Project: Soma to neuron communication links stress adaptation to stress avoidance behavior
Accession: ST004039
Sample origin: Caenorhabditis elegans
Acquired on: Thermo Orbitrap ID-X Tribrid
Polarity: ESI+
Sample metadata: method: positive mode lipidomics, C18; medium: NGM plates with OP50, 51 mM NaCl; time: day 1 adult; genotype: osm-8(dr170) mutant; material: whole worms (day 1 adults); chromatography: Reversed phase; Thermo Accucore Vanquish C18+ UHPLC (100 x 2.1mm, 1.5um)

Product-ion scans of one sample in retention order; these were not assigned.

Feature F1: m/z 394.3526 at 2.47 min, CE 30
89.0600	999
112.1385	910
115.0750	850
144.0399	830

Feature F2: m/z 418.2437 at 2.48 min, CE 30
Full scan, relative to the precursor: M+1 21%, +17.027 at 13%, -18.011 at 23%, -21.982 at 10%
88.1119	999
184.0716	853
74.0966	699
127.1550	575
59.0605	574
97.0648	529

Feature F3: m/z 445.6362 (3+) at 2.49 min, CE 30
445.6375	999
585.3784	717
334.7298	699
576.3765	438
284.1877	397
160.8024	352
221.5795	330

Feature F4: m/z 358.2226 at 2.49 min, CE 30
88.1119	999
74.0966	455
181.0841	417
135.1164	355
216.0200	335

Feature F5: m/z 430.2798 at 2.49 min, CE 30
88.1122	999
59.0605	389

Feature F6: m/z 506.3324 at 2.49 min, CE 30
88.1120	999
97.0643	434
71.0207	295

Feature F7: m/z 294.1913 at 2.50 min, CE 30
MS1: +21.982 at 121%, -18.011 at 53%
123.0813	999
115.0752	921
240.1408	878
52.9068	773

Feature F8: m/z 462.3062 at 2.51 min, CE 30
88.1119	999
102.1274	911
169.0870	700
113.0609	658
97.0648	634
419.2186	624
394.0135	558
384.6833	558
137.0942	557

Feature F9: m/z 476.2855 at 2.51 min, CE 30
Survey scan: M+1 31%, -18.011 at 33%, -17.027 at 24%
123.0801	999
364.1785	894
88.1120	823
256.1720	703
320.7836	642
205.2005	563
263.2346	546

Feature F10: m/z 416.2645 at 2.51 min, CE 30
88.1121	999
119.0859	685
321.6524	322
59.0603	310
58.9050	305

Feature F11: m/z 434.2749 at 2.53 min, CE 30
88.1119	999
74.0965	679
169.0864	461
411.3719	394
108.8551	370

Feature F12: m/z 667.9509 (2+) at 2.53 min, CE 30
184.0732	999
667.9513	615
1151.7194	168
517.3555	95
385.2721	79
1152.7213	72
476.3220	61
868.5515	54
184.1698	51
202.1085	50
517.8608	42
485.2854	42
316.1172	42
421.2121	41

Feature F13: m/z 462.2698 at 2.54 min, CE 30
88.1119	999
419.2173	735
102.0912	649
402.0907	546
242.9633	469

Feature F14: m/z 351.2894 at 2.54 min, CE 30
137.1333	999
81.0702	952
151.1474	839
351.2928	829
105.9479	712

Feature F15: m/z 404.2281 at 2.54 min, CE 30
88.1120	999
99.0437	403
109.1010	353
60.0807	345

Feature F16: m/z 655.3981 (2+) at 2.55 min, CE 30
655.3987	999
184.0727	665
216.1233	412
504.8086	217
548.3385	185
184.1706	176
1012.6002	158
406.7480	154
360.1678	152
476.8142	150
548.8415	145
605.3609	135
718.5533	118

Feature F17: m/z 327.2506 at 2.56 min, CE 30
327.2513	999
234.9906	46

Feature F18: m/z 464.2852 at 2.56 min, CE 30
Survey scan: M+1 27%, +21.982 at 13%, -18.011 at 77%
102.1276	999
64.9837	972
88.1122	955
113.0598	852
97.0831	849
75.1046	807
69.9846	740
81.1075	736
61.9731	708

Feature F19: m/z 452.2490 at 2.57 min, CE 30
133.0853	999
239.1495	856
367.4400	709
217.7991	579
221.8098	578

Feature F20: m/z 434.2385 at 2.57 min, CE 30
88.1122	999
74.0964	461
94.0246	429
104.1249	380

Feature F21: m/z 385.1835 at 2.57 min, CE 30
88.1119	999
123.0415	889
255.1209	842
109.0656	655
65.0750	644

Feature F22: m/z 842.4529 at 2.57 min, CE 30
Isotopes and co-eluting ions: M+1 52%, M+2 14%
184.0733	999
225.1124	458
171.1021	196
395.2083	166
99.0808	153
341.1964	110
155.1079	91
243.1211	57
413.2190	57
153.0920	55

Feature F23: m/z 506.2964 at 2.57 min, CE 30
88.1122	999
365.2692	889
97.0645	559
452.9225	391
184.0733	370
99.0438	367
148.1851	367
59.0604	352
133.9727	333
483.8794	290
195.2493	285

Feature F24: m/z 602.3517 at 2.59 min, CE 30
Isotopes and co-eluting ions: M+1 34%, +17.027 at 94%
119.0854	999
133.0650	87
343.0759	64
310.1577	62
456.3849	60
337.2597	57
91.8827	55

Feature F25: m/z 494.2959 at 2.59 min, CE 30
113.0606	999
57.0337	995
481.3470	957
64.0146	875
256.9959	863
350.0909	853

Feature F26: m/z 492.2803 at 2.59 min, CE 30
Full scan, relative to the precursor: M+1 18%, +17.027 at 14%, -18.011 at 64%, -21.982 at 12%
88.1120	999
97.0646	763
363.1732	653
75.0813	560
200.0123	531
153.1856	530
263.7591	528
288.2795	525
98.0358	474

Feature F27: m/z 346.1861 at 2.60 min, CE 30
113.0597	999
159.6479	861
157.0864	851

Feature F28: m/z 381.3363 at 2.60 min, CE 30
69.0809	999
327.2010	932
163.1115	878
151.1488	876

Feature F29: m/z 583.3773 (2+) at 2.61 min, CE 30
583.3776	999
216.1230	615
476.3174	249
123.1166	225
982.5839	211
868.5494	188
202.1074	177
375.7673	165
284.1863	129
983.5859	113
485.2849	111
334.7261	109
476.8176	104
298.2016	87

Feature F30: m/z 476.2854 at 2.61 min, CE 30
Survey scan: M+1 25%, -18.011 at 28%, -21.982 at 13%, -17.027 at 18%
88.1119	999
99.0442	835
175.1714	664
405.3099	601
319.3508	589
59.0603	589
178.0776	581
97.0645	565

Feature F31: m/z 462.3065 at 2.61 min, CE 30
88.1118	999
102.0913	776
157.0845	599
102.1280	582
59.0608	424
99.0438	418
169.0856	412
414.0059	401
235.0822	330

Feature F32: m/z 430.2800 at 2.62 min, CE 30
88.1121	999
59.0603	320
123.1076	237
52.9299	231

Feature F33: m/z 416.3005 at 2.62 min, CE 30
119.0860	999
88.1120	966
120.0883	453
292.3000	392
171.8275	387
83.0487	375
181.2165	337
394.2028	308

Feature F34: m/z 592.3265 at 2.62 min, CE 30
184.0731	999
119.0855	601
133.0654	135
276.0840	69
95.0476	68
82.8933	52

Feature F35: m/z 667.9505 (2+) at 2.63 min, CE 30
667.9509	999
517.3562	256
184.1695	215
184.0730	213
1151.7261	201
868.5570	123
1152.7360	116
476.3160	114
517.8553	112
385.2696	104
202.1072	93
617.9045	87
375.7668	67
485.2881	59

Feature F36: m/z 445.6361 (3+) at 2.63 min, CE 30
445.6365	999
334.7288	681
585.3771	398
335.2295	300
576.3716	286
202.1084	222
234.1783	208
586.3751	188
485.2855	175
284.1866	171
576.8759	163
412.2754	161
284.6834	150
412.6061	123

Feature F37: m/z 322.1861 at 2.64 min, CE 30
85.1013	999
71.0855	531
57.0699	486
250.5124	336
51.1443	320
76.6717	313
315.5621	293

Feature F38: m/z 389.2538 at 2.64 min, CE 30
123.1169	999
202.1080	825
216.1235	666
102.0915	562
59.0604	442
88.1116	430
193.1395	354
294.7238	318

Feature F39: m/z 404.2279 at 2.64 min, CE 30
88.1121	999
232.2489	342
374.0909	336
82.0581	306
154.0384	278

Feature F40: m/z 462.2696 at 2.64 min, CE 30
88.1120	999
102.0912	690
102.1272	666
97.0652	516
334.7274	456
363.2824	413
142.0037	413
307.3038	399
137.8917	378
303.2047	356

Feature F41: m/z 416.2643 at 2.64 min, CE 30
88.1121	999
119.0856	867
120.0887	438
355.1680	344

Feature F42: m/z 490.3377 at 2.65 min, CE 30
88.1123	999
219.9861	519
432.1778	460
259.9743	455
154.9345	436
378.1359	432
152.9806	410
97.9918	409
302.0032	396
430.1421	396
296.1860	390

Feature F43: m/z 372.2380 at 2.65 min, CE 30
88.1121	999
83.0854	502
109.1012	414
69.0697	377
97.1016	347
97.1123	337
123.0808	326
319.2979	323
135.0278	309
264.8331	306
53.0318	296
97.8977	286

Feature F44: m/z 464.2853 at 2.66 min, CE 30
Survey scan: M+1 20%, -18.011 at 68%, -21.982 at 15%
88.1120	999
56.0552	769
97.0648	733
214.2520	716
334.7954	707
244.9106	677
111.8609	666

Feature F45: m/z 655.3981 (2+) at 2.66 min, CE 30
655.3979	999
184.0733	596
216.1234	394
548.3393	316
360.1670	175
225.1131	174
1012.5933	139
284.6855	136
548.8375	131
406.7500	128
184.1696	124
1295.8142	117
605.8428	117
202.1069	116

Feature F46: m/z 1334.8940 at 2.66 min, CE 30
1334.8934	999
184.1698	309
385.2711	206
668.4523	127
166.1593	110
951.6310	109
750.5267	104
467.3487	89
202.1076	86
1033.7239	78
1234.8073	68
302.1980	57
145.8858	47
285.1808	44

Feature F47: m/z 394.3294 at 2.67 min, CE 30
394.3313	999
88.1122	469
243.1941	356
377.2148	349

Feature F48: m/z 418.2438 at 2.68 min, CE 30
88.1122	999
74.0964	570
97.0647	520
87.0042	495
123.0803	491
102.1271	472
144.8585	446
113.9939	381

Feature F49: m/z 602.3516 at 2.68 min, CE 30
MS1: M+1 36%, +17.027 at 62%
119.0854	999
271.1340	62
171.0468	49
133.0648	48
557.2952	44
199.2069	36
273.8264	34

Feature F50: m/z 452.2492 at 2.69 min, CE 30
89.0597	999
133.0859	913
93.9056	643
154.4896	595

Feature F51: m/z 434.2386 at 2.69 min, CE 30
88.1118	999
74.0965	901
97.0648	851
121.1020	775
241.9113	620
123.0796	547
87.9991	538
108.1229	514

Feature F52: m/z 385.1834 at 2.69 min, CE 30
97.0648	999
123.0419	738
88.1122	737
137.0565	646
123.1169	569
109.0648	514
171.8308	401
191.0074	399

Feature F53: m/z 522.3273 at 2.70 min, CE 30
88.1119	999
109.0642	699
341.2576	606
221.1478	560

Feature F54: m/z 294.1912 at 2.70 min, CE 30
96.6156	999
116.4388	947
67.4127	930
60.9642	885
52.3731	843
61.8571	839
54.2435	816

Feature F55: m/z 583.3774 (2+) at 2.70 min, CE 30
583.3774	999
216.1229	597
123.1167	277
476.3168	263
982.5839	239
202.1073	191
868.5529	187
375.7670	175
485.2849	138
334.7274	135
476.8180	133
284.1855	109
983.5847	109
298.2013	92

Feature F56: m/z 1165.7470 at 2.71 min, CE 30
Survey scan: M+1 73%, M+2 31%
1165.7456	999
216.1227	232
385.2699	146
298.2011	126
166.1581	112
499.3035	105
467.3489	93
668.4525	87
782.4759	85
202.1074	84
951.6285	78
123.1164	72
581.3777	66
864.5544	57

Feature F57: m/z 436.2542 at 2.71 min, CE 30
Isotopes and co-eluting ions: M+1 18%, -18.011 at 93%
99.0440	999
74.3095	513
254.2560	503
135.7347	502
74.6040	491
208.6194	488
99.1608	484
148.2645	477
71.4075	455
199.4739	453

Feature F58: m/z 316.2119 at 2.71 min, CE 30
102.0913	999
316.2135	812
111.0437	609
216.1237	451
123.1175	326
75.0379	304

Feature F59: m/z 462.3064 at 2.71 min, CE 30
88.1120	999
99.0438	679
102.1277	564
248.2003	471
115.0756	450
110.0359	404

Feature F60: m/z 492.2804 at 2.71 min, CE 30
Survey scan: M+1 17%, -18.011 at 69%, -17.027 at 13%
99.0437	999
135.7635	863
128.7009	830
196.1432	795
109.6437	778
75.2346	777
79.3510	767
142.7328	755
62.5885	732
189.6199	729

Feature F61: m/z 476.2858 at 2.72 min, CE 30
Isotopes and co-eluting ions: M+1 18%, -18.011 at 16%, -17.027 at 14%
88.1118	999
123.0798	581
62.1897	499
76.8088	481
325.4164	446

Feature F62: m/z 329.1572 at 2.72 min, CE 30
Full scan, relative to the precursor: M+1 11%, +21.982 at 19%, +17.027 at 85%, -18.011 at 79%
123.0807	999
255.1217	757
320.7462	703
235.8048	688
148.9952	639

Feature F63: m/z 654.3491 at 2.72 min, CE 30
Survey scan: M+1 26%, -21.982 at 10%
184.0741	999
225.1131	921
209.9114	368
316.4440	348
159.7451	347

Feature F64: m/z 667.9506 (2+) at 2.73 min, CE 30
667.9507	999
517.3560	199
184.1694	193
1151.7310	186
184.0733	150
517.8581	131
476.3172	120
868.5528	112
1152.7334	102
202.1072	95
385.2700	92
617.9064	80
375.7668	80
476.8191	65

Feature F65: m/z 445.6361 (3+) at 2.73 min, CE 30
334.7280	999
445.6364	973
585.3711	690
335.2314	392
202.1078	392
576.3703	304
576.8680	285
284.6837	234
284.1865	221
412.2723	205
586.3774	194
234.1776	178
184.1339	156
628.4133	126

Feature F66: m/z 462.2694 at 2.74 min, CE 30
88.1121	999
102.1283	843
104.9449	461
109.1012	442

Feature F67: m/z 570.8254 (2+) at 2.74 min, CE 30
216.1228	999
463.7643	485
123.1163	411
133.0860	324
570.8250	321
464.2682	249
356.7065	212
843.4531	139
298.1990	130
346.1498	123
202.1087	121
371.2278	118
629.3383	116
159.0650	112

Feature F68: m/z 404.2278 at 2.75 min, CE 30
88.1121	999
59.0602	536
113.0594	519
195.9159	444

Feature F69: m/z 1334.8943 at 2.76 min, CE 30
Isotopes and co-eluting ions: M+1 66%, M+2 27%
1334.8920	999
184.1694	250
385.2718	165
467.3496	134
951.6232	125
750.5234	104
668.4488	103
1033.6959	90
166.1585	84
285.1819	67
302.1967	56
1234.8195	50
367.2599	44
202.1084	43

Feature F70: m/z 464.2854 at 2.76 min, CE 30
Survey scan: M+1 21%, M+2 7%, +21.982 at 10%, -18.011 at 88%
97.0647	999
336.3150	955
388.6770	909
113.0602	907
269.7790	874
88.1122	860
202.1481	817

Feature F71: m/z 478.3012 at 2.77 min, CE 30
337.2751	999
88.1119	830
97.0648	368
101.0591	353
73.1030	325

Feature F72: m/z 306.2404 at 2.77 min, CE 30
306.2417	999
113.0595	909
242.2609	447
124.8387	404
74.8782	399

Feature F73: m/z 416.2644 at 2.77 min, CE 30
88.1121	999
119.0854	440
120.0890	374
172.9223	303

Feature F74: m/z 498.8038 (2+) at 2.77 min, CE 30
216.1228	999
391.7434	650
123.1175	512
284.6811	302
498.8096	275
202.1070	254
699.4215	225
392.2461	192
291.1926	153
123.0801	138
284.1825	130
155.9512	127
334.0968	123
293.8573	115

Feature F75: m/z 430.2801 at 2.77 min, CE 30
88.1120	999
216.1223	615
239.9581	358
280.6882	346
281.1673	345
228.8355	338

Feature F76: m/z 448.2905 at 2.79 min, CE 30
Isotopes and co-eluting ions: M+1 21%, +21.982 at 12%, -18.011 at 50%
88.1120	999
55.3339	223

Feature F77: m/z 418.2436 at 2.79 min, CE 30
88.1122	999
99.0437	717
138.8483	615
123.0800	605
154.1363	599

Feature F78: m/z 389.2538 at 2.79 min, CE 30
102.0912	999
123.1166	886
193.1389	754
202.1064	677
59.0602	676
88.1119	407
193.1842	370
334.7320	364

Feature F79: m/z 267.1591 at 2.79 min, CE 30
109.1012	999
123.0804	888
267.1560	765

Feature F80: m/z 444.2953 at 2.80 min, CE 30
88.1122	999
262.0187	447
129.1736	417
393.7414	386

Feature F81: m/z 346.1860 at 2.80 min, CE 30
88.1119	999
307.2786	686
99.0433	599
67.0992	585
112.9581	578
132.9018	538

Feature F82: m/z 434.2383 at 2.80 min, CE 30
88.1121	999
74.0966	580
97.0647	509
51.9692	358
378.7552	347

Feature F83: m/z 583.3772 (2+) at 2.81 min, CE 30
583.3784	999
216.1227	506
476.3182	473
123.1168	327
982.5864	274
375.7676	273
202.1073	260
476.8186	222
485.2861	184
334.7292	170
868.5526	158
983.5880	155
298.2020	142
284.1865	115

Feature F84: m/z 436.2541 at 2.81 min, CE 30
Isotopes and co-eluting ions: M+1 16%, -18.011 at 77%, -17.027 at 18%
74.0969	999
317.8545	711
185.1810	701
193.9952	675

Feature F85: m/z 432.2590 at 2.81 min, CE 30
88.1119	999
119.0856	389
78.0221	198
97.0645	179

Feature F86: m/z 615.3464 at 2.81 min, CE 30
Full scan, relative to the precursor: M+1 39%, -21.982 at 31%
89.0597	999
133.0862	844
177.1133	435
121.4980	327

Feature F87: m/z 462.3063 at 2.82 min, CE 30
88.1122	999
97.0645	524
59.0605	388
392.4518	359
102.1272	351
272.2197	350
239.2108	325

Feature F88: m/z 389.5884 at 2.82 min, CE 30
88.1121	999
123.1171	590
99.0441	452
59.0603	385
262.1306	343

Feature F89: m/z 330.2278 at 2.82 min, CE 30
123.1170	999
168.2738	820
235.3851	815
139.6940	792

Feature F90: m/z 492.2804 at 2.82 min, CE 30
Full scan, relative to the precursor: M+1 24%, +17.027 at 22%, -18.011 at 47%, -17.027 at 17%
97.0647	999
141.9871	630
59.0602	629
165.0921	590

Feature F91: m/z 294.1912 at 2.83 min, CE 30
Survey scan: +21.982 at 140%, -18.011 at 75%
263.3204	999
97.9943	899
96.9164	867
224.9025	761
